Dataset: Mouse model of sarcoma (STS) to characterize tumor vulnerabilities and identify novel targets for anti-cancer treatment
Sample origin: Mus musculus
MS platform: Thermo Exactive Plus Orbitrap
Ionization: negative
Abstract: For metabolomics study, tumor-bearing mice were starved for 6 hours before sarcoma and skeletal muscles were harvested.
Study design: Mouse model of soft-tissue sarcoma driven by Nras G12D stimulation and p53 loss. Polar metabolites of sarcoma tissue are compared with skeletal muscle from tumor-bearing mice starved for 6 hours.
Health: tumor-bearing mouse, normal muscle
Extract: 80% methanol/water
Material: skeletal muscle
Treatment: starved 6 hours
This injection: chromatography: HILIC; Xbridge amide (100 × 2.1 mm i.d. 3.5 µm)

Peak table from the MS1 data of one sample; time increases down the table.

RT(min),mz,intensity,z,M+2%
4.78,110.036,3.2e4,-,-
4.78,135.066,1.8e4,-,-
4.89,90.734,1.1e4,-,-
4.89,299.125,1.0e4,-,-
4.92,114.936,6.3e4,-,-
4.92,125.900,7.8e3,-,-
4.94,710.318,1.7e5,1,7
4.94,155.002,8.4e4,1,-
4.94,117.046,5.0e4,-,-
4.94,210.104,4.5e4,-,-
4.94,766.382,4.2e4,-,-
4.94,794.413,3.4e4,1,12
4.94,849.591,2.5e4,-,-
4.94,93.512,2.1e4,-,-
4.94,93.399,1.1e4,-,-
4.94,98.036,9.5e3,-,-
4.97,790.566,1.3e5,1,15
4.97,738.349,8.8e4,-,-
4.97,93.401,5.0e4,-,-
4.97,738.511,2.5e4,1,-
4.97,826.564,1.5e4,1,-
4.97,850.477,1.3e4,-,-
4.97,843.563,1.2e4,-,-
4.99,747.519,6.5e4,-,-
4.99,359.146,1.7e4,-,-
4.99,156.103,7.5e3,-,-
5.01,848.587,4.6e4,-,-
5.01,740.353,7.8e3,-,-
5.04,867.600,1.4e5,-,-
5.04,226.083,1.2e5,1,-
5.06,155.002,8.0e4,-,-
5.06,90.845,1.1e4,-,-
5.06,96.291,8.9e3,-,-
5.11,866.595,2.9e5,-,-
5.11,196.025,8.6e3,-,-
5.13,157.123,1.4e5,-,-
5.13,746.516,1.4e5,-,-
5.13,772.534,4.1e4,-,-
5.13,286.105,1.7e4,-,-
5.13,765.529,1.2e4,-,-
5.13,823.447,8.4e3,-,-
5.16,121.051,2.9e4,-,-
5.16,238.087,2.4e4,1,-
5.20,254.096,1.3e4,-,-
5.25,181.072,2.2e4,-,-
5.25,125.900,7.8e3,-,-
5.27,253.093,1.1e5,-,-
5.27,267.068,5.2e4,-,-
5.27,267.089,2.6e4,-,-
5.27,773.537,2.2e4,-,-
5.27,160.062,1.5e4,-,-
5.32,129.019,7.2e4,-,-
5.32,114.936,5.8e4,-,-
5.32,92.025,1.1e4,-,-
5.37,193.072,5.9e4,-,-
5.37,90.734,5.4e4,-,-
5.37,268.071,3.6e4,-,-
5.37,90.732,1.1e4,-,-
5.37,535.154,1.0e4,-,-
5.42,349.077,3.2e4,-,-
5.44,135.031,2.6e5,1,-
5.44,157.123,1.3e5,-,-
5.44,303.050,1.5e4,-,-
5.44,879.600,1.5e4,-,-
5.44,742.538,1.0e4,-,-
5.44,289.055,9.9e3,-,-
5.46,165.077,2.4e4,-,-
5.51,159.103,3.3e4,-,-
5.54,90.734,6.0e4,-,-
5.54,362.219,9.1e3,-,-
5.56,157.123,1.3e5,-,-
5.56,150.042,9.2e4,1,-
5.56,129.019,6.4e4,-,-
5.56,182.032,3.9e4,-,-
5.58,850.602,2.3e4,1,-
5.58,139.026,1.0e4,-,-
5.58,170.057,1.0e4,-,-
5.61,789.617,6.3e4,1,13
5.61,137.036,6.3e4,1,-
5.61,90.734,5.7e4,-,-
5.61,878.596,2.7e4,-,-
5.61,90.845,2.2e4,-,-
5.61,802.565,1.9e4,1,-
5.61,740.526,1.4e4,1,-
5.61,714.511,1.3e4,-,-
5.61,819.560,1.2e4,-,-
5.61,116.035,9.0e3,-,-
5.63,93.046,3.4e4,-,-
5.63,389.310,1.3e4,-,-
5.63,723.520,1.3e4,-,-
5.66,89.028,8.3e3,-,-
5.68,101.061,6.3e4,1,-
5.68,144.103,1.2e4,-,-
5.75,266.090,5.4e4,-,-
5.75,93.625,1.1e4,-,-
5.75,825.588,1.1e4,-,-
5.75,774.545,7.6e3,1,-
5.78,722.516,2.7e4,-,-
5.78,328.046,7.4e3,-,-
5.80,748.534,3.5e4,1,-
